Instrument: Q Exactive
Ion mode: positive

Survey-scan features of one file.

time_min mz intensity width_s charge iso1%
2.35 215.055 1.2e5 36 - -
2.35 451.063 9.5e4 35 - -
2.35 461.049 6.6e4 18 - -
2.37 185.056 3.1e5 38 - -
2.37 256.175 2.3e5 38 - -
2.37 465.152 2.2e5 18 - -
2.37 400.243 1.5e5 27 - -
2.37 196.097 1.0e5 36 - -
2.37 444.079 9.4e4 26 - -
2.37 183.149 6.7e4 18 - -
2.37 458.150 5.2e4 20 - -
2.37 123.055 4.6e4 11 - -
2.40 227.066 1.6e5 23 - -
2.40 200.055 9.3e4 36 - -
2.40 256.102 9.1e4 21 - -
2.40 177.112 8.4e4 27 - -
2.40 137.035 5.4e4 11 - -
2.42 254.087 3.4e5 18 - -
2.42 198.087 2.3e5 30 - -
2.42 141.066 2.2e5 42 - -
2.42 543.184 2.1e5 32 - -
2.42 212.149 2.1e5 29 - -
2.42 600.241 1.7e5 36 - -
2.42 510.162 1.2e5 32 - -
2.42 565.165 1.2e5 86 - -
2.42 197.045 1.1e5 20 - -
2.42 374.119 9.2e4 18 - -
2.42 213.087 6.6e4 50 - -
2.45 255.061 5.1e5 27 - -
2.45 114.091 2.3e5 29 - -
2.45 305.250 1.3e5 29 - -
2.45 139.123 1.0e5 39 - -
2.45 469.073 7.2e4 8 - -
2.45 252.098 5.9e4 15 - -
2.45 142.123 5.7e4 6 - -
2.47 175.071 1.4e5 21 - -
2.47 545.069 1.2e5 62 - -
2.47 133.086 9.2e4 38 - -
2.47 239.066 7.5e4 14 - -
2.47 412.125 5.7e4 14 - -
2.50 272.087 2.1e5 36 - -
2.50 360.151 8.6e4 20 - -
2.50 541.216 6.9e4 11 - -
2.50 417.082 6.4e4 21 - -
2.50 512.161 5.6e4 12 - -
2.50 172.060 5.2e4 26 - -
2.52 556.167 9.7e4 50 - -
2.52 95.060 5.7e4 11 - -
2.52 172.097 4.6e4 12 - -
2.52 198.053 4.5e4 12 - -
2.55 138.091 2.1e5 35 - -
2.55 217.082 7.3e4 29 - -
2.55 606.131 7.2e4 27 - -
2.55 184.133 5.8e4 11 - -
2.57 588.194 8.3e4 38 - -
2.57 457.076 8.1e4 41 - -
2.60 181.026 1.1e5 32 - -
2.60 152.100 1.0e5 33 - -
2.60 495.131 9.7e4 44 - -
2.60 197.128 9.0e4 44 - -
2.60 260.076 8.1e4 36 - -
2.60 113.035 6.6e4 21 - -
2.60 271.056 5.5e4 14 - -
2.62 168.123 4.8e5 33 - -
2.62 258.108 2.8e5 31 - -
2.62 506.116 2.4e5 42 - -
2.62 528.099 1.5e5 57 - -
2.62 264.118 1.3e5 19 - -
2.62 228.086 1.1e5 31 - -
2.62 523.143 1.0e5 51 - -
2.62 525.143 9.0e4 38 - -
2.65 518.188 2.4e5 36 - -
2.65 496.127 2.2e5 38 - -
2.65 95.024 1.3e5 27 - -
2.65 89.060 9.1e4 37 - -
2.65 453.104 6.2e4 21 - -
2.65 528.154 6.0e4 17 - -
2.65 396.113 5.8e4 19 - -
2.65 248.076 5.3e4 23 - -
2.67 130.086 2.9e5 30 - -
2.67 524.082 2.5e5 28 - -
2.67 504.162 1.9e5 38 - -
2.67 332.331 1.8e5 47 - -
2.67 139.050 1.5e5 40 - -
2.67 485.129 9.1e4 30 - -
2.67 906.603 7.0e4 27 - -
2.67 788.541 5.9e4 16 - -
2.67 573.108 5.2e4 24 - -
2.70 529.095 5.8e5 65 1 23
2.70 110.024 4.9e5 42 - -
2.70 524.139 4.2e5 47 - -
2.70 269.074 2.3e5 30 - -
2.70 229.082 1.4e5 45 - -
2.70 574.104 1.3e5 53 - -
2.70 228.098 9.2e4 36 - -
2.70 230.066 8.8e4 39 - -
2.70 569.210 8.6e4 27 - -
2.70 715.199 8.4e4 12 - -
2.70 610.176 7.7e4 35 - -
2.70 199.144 7.2e4 28 - -
2.70 579.136 7.1e4 10 - -
2.70 128.054 7.0e4 18 - -
2.70 812.540 6.1e4 7 - -
2.70 313.176 5.7e4 10 - -
2.70 605.550 5.6e4 11 - -
2.72 543.066 1.9e5 29 1 56
2.72 100.076 1.3e5 41 - -
2.72 155.118 1.1e5 33 - -
2.72 491.081 9.1e4 27 - -
2.72 153.102 8.0e4 33 - -
2.72 272.095 7.0e4 28 - -
2.72 300.091 6.3e4 15 - -
2.75 172.080 2.3e5 25 - -
2.75 443.059 1.6e5 90 - -
2.75 339.345 6.8e4 27 - -
2.75 154.098 6.3e4 12 - -
2.75 259.042 5.8e4 7 - -
2.77 467.119 1.5e5 57 - -
2.77 176.055 1.2e5 73 - -
2.77 435.315 8.2e4 27 - -
2.77 262.092 7.3e4 23 - -
2.77 473.138 6.8e4 32 - -
2.77 244.021 5.5e4 19 - -
2.80 436.137 2.9e5 21 - -
2.80 487.159 1.1e5 40 - -
2.80 143.045 7.2e4 15 - -
2.80 414.141 6.4e4 12 - -
2.82 486.126 4.0e5 28 1 17
2.82 223.092 3.4e5 31 - -
2.82 327.066 1.7e5 27 - -
2.82 721.140 1.2e5 54 - -
2.82 292.029 1.1e5 21 - -
2.82 298.096 9.6e4 34 - -
2.82 111.055 7.3e4 65 - -
2.82 365.095 6.9e4 16 - -
2.82 152.071 6.2e4 19 - -
2.82 310.039 5.8e4 15 - -
2.82 247.062 5.4e4 27 - -
2.82 720.550 5.2e4 9 - -
2.85 305.303 1.3e5 48 - -
2.85 716.184 1.0e5 36 - -
2.87 256.092 5.1e5 30 1 11
2.87 222.061 1.9e5 25 - -
2.87 161.044 8.4e4 15 - -
2.87 286.103 7.3e4 35 - -
2.90 208.154 1.4e5 34 - -
2.90 905.247 8.9e4 12 - -
2.90 191.066 7.8e4 30 - -
2.90 125.035 7.1e4 15 - -
2.90 86.060 6.0e4 29 - -
2.90 128.071 5.5e4 27 - -
2.92 271.092 5.2e5 111 - -
2.92 304.299 4.8e5 49 - -
2.92 160.061 2.2e5 67 - -
2.92 202.180 1.8e5 34 - -
2.92 204.050 1.7e5 33 - -
2.92 182.092 1.7e5 28 - -
2.92 463.065 1.5e5 22 - -
2.92 205.051 1.4e5 22 - -
2.92 775.148 1.3e5 47 - -
2.92 169.097 1.2e5 70 - -
2.92 437.121 1.2e5 18 - -
2.92 243.097 1.1e5 22 - -
2.92 537.185 9.4e4 9 - -
2.92 482.131 8.7e4 10 - -
2.92 328.050 7.8e4 12 - -
2.92 253.191 7.1e4 33 - -
2.92 426.104 6.8e4 10 - -
2.92 74.060 6.6e4 25 - -
2.95 346.076 5.6e5 24 1 18
2.95 624.031 4.2e5 16 1 37
2.95 415.065 3.7e5 40 1 18
2.95 264.107 3.2e5 39 - -
2.95 367.134 3.0e5 25 - -
2.95 510.124 2.5e5 25 - -
2.95 277.219 2.1e5 27 - -
2.95 541.216 2.0e5 39 - -
2.95 469.073 1.8e5 19 - -
2.95 156.029 1.3e5 42 - -
2.95 542.152 1.2e5 21 - -
2.95 145.030 1.1e5 27 - -
2.95 506.171 1.1e5 19 - -
2.95 375.072 1.0e5 31 - -
2.95 170.092 9.8e4 19 - -
2.95 504.172 8.8e4 18 - -
2.95 253.082 8.7e4 45 - -
2.95 183.113 8.6e4 30 - -
2.95 185.128 8.4e4 37 - -
2.95 496.147 8.2e4 18 - -
2.95 431.039 7.9e4 13 - -
2.95 371.315 7.0e4 48 - -
2.95 720.143 6.7e4 15 - -
2.95 753.165 6.4e4 39 - -
2.95 95.060 5.7e4 18 - -
2.97 446.095 2.7e5 27 - -
2.97 162.009 2.5e5 33 - -
2.97 157.170 2.5e5 69 - -
2.97 170.118 1.8e5 27 - -
2.97 246.170 1.6e5 25 - -
2.97 514.157 9.6e4 13 - -
2.97 714.962 9.0e4 12 - -
2.97 167.093 8.5e4 13 - -
2.97 712.963 7.5e4 13 - -
2.97 174.040 7.2e4 33 - -
2.97 369.102 6.6e4 10 - -
2.97 211.071 6.3e4 18 - -
2.97 393.114 5.9e4 21 - -
2.97 732.584 5.5e4 16 - -
2.97 123.100 5.3e4 9 - -
3.00 405.131 9.7e4 7 - -
3.00 194.118 9.6e4 126 - -
3.00 104.034 9.2e4 36 - -
3.00 172.060 8.5e4 33 - -
3.00 256.102 7.4e4 19 - -
3.00 131.962 6.8e4 22 - -
3.00 215.139 6.7e4 16 - -
3.00 574.178 5.2e4 15 - -
3.02 324.845 4.2e5 19 - -
3.02 250.941 3.0e5 19 - -
3.02 192.888 2.8e5 19 - -
3.02 105.954 2.2e5 28 - -
3.02 248.113 1.2e5 45 - -
3.02 196.884 7.5e4 13 - -
3.02 259.092 7.2e4 19 - -
3.02 803.894 6.5e4 7 - -
3.05 184.108 2.9e5 27 - -
3.05 194.886 2.8e5 16 - -
3.05 246.097 2.7e5 37 - -
3.05 218.066 2.1e5 16 - -
3.05 326.843 1.9e5 15 - -
3.05 164.007 1.1e5 40 - -
3.05 236.113 8.4e4 19 - -
3.05 453.104 8.3e4 10 - -
3.05 200.055 8.3e4 36 - -
3.05 628.189 7.8e4 10 - -
3.07 103.955 4.9e5 34 - -
3.07 629.184 4.0e5 28 1 25
3.07 322.847 3.1e5 15 - -
3.07 252.939 3.0e5 18 - -
3.07 597.158 2.2e5 30 - -
3.07 689.204 1.6e5 37 - -
3.07 216.050 1.4e5 27 - -
3.07 692.215 1.3e5 27 - -
3.07 414.069 8.7e4 28 - -
3.07 596.161 8.4e4 10 - -
3.07 216.087 7.5e4 51 - -
3.10 657.179 5.4e5 33 - -
3.10 198.076 3.4e5 28 - -
3.10 239.175 3.1e5 37 - -
3.10 491.060 1.7e5 84 - -
3.10 132.066 1.2e5 113 - -
3.10 84.044 1.2e5 94 - -
3.10 651.166 1.0e5 30 - -
3.10 173.056 9.8e4 15 - -
3.12 166.098 5.3e5 48 - -
3.12 711.186 5.0e5 30 1 25
3.12 474.090 4.3e5 81 - -
3.12 147.984 1.4e5 22 - -
3.12 710.190 1.4e5 31 - -
3.12 656.184 1.3e5 39 - -
3.12 145.979 7.8e4 12 - -
3.12 353.936 6.5e4 10 - -
3.15 364.104 3.2e5 13 - -
3.15 345.097 1.9e5 10 - -
3.15 600.175 1.3e5 12 - -
3.15 386.086 1.3e5 12 - -
3.15 414.141 1.1e5 31 - -
3.15 240.086 8.7e4 19 - -
3.17 246.061 2.7e5 21 - -
3.17 658.182 1.7e5 36 - -
3.17 567.135 1.6e5 36 - -
3.17 706.231 1.3e5 34 - -
3.17 186.040 1.2e5 40 - -
3.17 398.146 8.9e4 6 - -
3.17 454.099 8.4e4 24 - -
3.17 428.106 7.7e4 9 - -
3.20 429.102 5.9e5 10 - -
3.20 367.151 5.7e5 9 - -
3.20 277.072 4.7e5 12 - -
3.20 483.167 3.5e5 9 - -
3.20 422.157 3.3e5 9 - -
3.20 380.134 3.1e5 10 - -
3.20 271.064 2.8e5 31 - -
3.20 133.049 2.7e5 19 - -
3.20 435.054 2.6e5 10 - -
3.20 294.099 2.4e5 10 - -
3.20 255.034 2.1e5 34 - -
3.20 513.174 2.1e5 10 - -
3.20 277.015 2.0e5 30 - -
3.20 330.084 1.9e5 12 - -
3.20 412.126 1.7e5 12 - -
3.20 249.077 1.6e5 10 - -
3.20 137.071 1.6e5 40 - -
3.20 446.157 1.6e5 15 - -
3.20 588.138 1.4e5 6 - -
3.20 231.067 1.4e5 10 - -
3.20 627.171 1.3e5 15 - -
3.20 569.163 1.2e5 12 - -
3.20 129.035 1.2e5 9 - -
3.20 366.155 1.1e5 13 - -
3.20 350.125 1.1e5 12 - -
3.20 276.076 9.6e4 7 - -
3.20 660.196 9.5e4 6 - -
3.20 187.041 9.5e4 27 - -
3.20 237.023 6.6e4 9 - -
3.22 275.087 3.1e5 30 - -
3.22 423.141 2.5e5 16 - -
3.22 628.167 2.2e5 12 - -
3.22 187.108 1.8e5 18 - -
3.22 188.019 1.4e5 18 - -
3.22 540.154 1.1e5 6 - -
3.22 159.046 9.9e4 10 - -
3.22 633.124 9.5e4 10 - -
3.22 153.066 9.4e4 78 - -
3.22 284.294 9.0e4 33 - -
3.22 368.099 8.8e4 12 - -
3.22 421.161 8.5e4 7 - -
3.22 481.194 8.4e4 12 - -
3.22 486.089 7.8e4 13 - -
3.25 553.169 1.8e5 22 - -
3.25 409.126 1.4e5 37 - -
3.25 121.076 6.0e4 18 - -
3.27 311.073 4.2e5 28 - -
3.27 178.071 3.9e5 36 - -
3.27 342.134 2.4e5 24 - -
3.27 206.085 2.0e5 37 - -
3.27 149.071 1.8e5 16 - -
3.27 142.050 1.2e5 72 - -
3.27 347.054 1.2e5 9 - -
3.27 202.090 1.1e5 22 - -
3.27 187.096 9.6e4 30 - -
3.27 201.056 8.7e4 15 - -
3.27 270.315 8.6e4 37 - -
3.27 212.165 7.5e4 39 - -
3.27 300.201 7.3e4 24 - -
3.27 372.130 6.5e4 12 - -
3.30 359.075 4.0e5 19 - -
3.30 222.097 2.4e5 25 - -
3.30 512.159 1.8e5 19 - -
3.30 358.079 1.2e5 22 - -
3.30 318.087 1.2e5 19 - -
3.30 185.100 9.7e4 16 - -
3.30 611.173 7.9e4 19 - -
3.32 232.081 1.3e5 48 - -
3.32 273.071 9.1e4 39 - -
3.32 506.172 8.6e4 13 - -
3.32 259.062 7.5e4 12 - -
3.32 164.092 6.8e4 7 - -
3.35 319.083 4.5e5 18 - -
3.35 202.071 4.4e5 21 - -
3.35 395.146 3.0e5 24 - -
3.35 397.113 2.4e5 25 - -
3.35 697.170 2.0e5 34 - -
3.35 118.050 1.6e5 22 - -
3.35 146.118 1.5e5 22 - -
3.35 371.125 1.3e5 18 - -
3.35 143.034 1.1e5 34 - -
3.35 497.190 1.1e5 25 - -
3.35 186.089 1.0e5 33 - -
3.35 271.045 9.9e4 16 - -
3.35 510.162 7.7e4 13 - -
3.35 271.110 6.9e4 10 - -
3.35 692.557 6.6e4 10 - -
3.37 95.060 5.5e5 15 - -
3.37 152.071 3.1e5 24 - -
3.37 245.077 2.7e5 45 - -
3.37 458.094 2.3e5 27 - -
3.37 541.170 1.5e5 15 - -
3.37 207.074 1.4e5 22 - -
3.37 229.154 1.3e5 79 - -
3.37 457.098 1.3e5 22 - -
3.37 439.136 1.1e5 22 - -
3.37 260.076 1.1e5 55 - -
3.37 465.152 9.9e4 30 - -
3.37 254.087 9.6e4 36 - -
3.37 445.076 7.7e4 30 - -
3.37 101.060 7.5e4 57 - -
3.37 425.129 7.3e4 24 - -
3.37 556.168 7.0e4 28 - -
3.37 771.607 6.7e4 12 - -
3.37 725.530 6.1e4 13 - -
3.40 214.071 2.9e5 34 - -
3.42 156.077 1.1e5 19 - -
3.45 233.157 1.7e5 28 - -
3.45 504.172 7.0e4 12 - -
3.45 248.076 6.1e4 18 - -
3.47 271.074 3.9e5 30 - -
3.47 219.097 3.9e5 36 - -
3.47 289.072 3.2e5 18 - -
3.47 523.205 8.9e4 28 - -
3.47 288.076 6.7e4 12 - -
3.50 168.066 1.8e5 24 - -
3.50 145.061 7.7e4 19 - -
3.50 217.107 7.1e4 30 - -
3.50 261.108 6.0e4 11 - -
3.52 186.076 2.4e5 54 - -
3.52 234.133 9.5e4 34 - -
3.55 150.113 2.9e5 16 - -
3.55 174.076 2.1e5 45 - -
3.55 234.077 1.2e5 60 - -
